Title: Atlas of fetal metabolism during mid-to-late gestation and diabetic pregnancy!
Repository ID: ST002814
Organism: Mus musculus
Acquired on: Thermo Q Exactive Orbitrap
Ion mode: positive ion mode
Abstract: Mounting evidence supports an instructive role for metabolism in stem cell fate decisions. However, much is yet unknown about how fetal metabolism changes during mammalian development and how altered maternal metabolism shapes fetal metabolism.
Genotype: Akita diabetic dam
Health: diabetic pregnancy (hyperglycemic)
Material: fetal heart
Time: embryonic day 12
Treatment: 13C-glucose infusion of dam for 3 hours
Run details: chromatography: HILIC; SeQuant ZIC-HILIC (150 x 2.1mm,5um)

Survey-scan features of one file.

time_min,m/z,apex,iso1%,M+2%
17.70,168.0434,5.5e3,-,-
17.70,300.9093,5.3e3,-,-
17.70,80.0499,4.7e3,-,-
17.70,402.0402,4.0e3,-,-
17.75,212.1785,3.8e4,-,-
17.75,280.9107,1.3e4,-,-
17.75,362.8967,1.3e4,-,-
17.75,262.9377,1.1e4,-,-
17.75,284.9196,1.0e4,-,-
17.75,244.9019,9.0e3,-,-
17.75,161.9984,7.3e3,-,-
17.75,240.9427,6.8e3,-,-
17.75,260.8794,6.6e3,-,-
17.75,334.0476,6.4e3,-,-
17.75,160.9297,4.8e3,-,-
17.75,146.9253,4.7e3,-,-
17.75,175.1074,4.5e3,-,-
17.75,257.0617,4.4e3,-,-
17.81,202.9212,1.1e5,-,-
17.81,164.9297,6.9e4,-,-
17.81,140.9712,6.9e4,-,-
17.81,212.0580,4.0e4,-,-
17.81,296.0506,2.7e4,-,-
17.81,340.0403,2.1e4,-,-
17.81,252.0246,8.0e3,-,-
17.81,188.0268,7.2e3,-,-
17.81,294.9221,6.2e3,-,-
17.81,255.0684,5.4e3,-,-
17.81,135.0802,4.9e3,-,-
17.87,186.9437,8.6e4,13,16
17.87,268.8926,6.2e4,-,-
17.87,206.9430,5.2e4,-,-
17.87,212.1270,5.2e4,-,-
17.87,180.9636,3.8e4,-,-
17.87,186.9115,3.2e4,-,-
17.87,250.9325,2.9e4,-,-
17.87,184.9197,2.9e4,-,-
17.87,184.9609,2.1e4,-,-
17.87,204.9223,1.3e4,-,-
17.87,248.9115,7.0e3,-,-
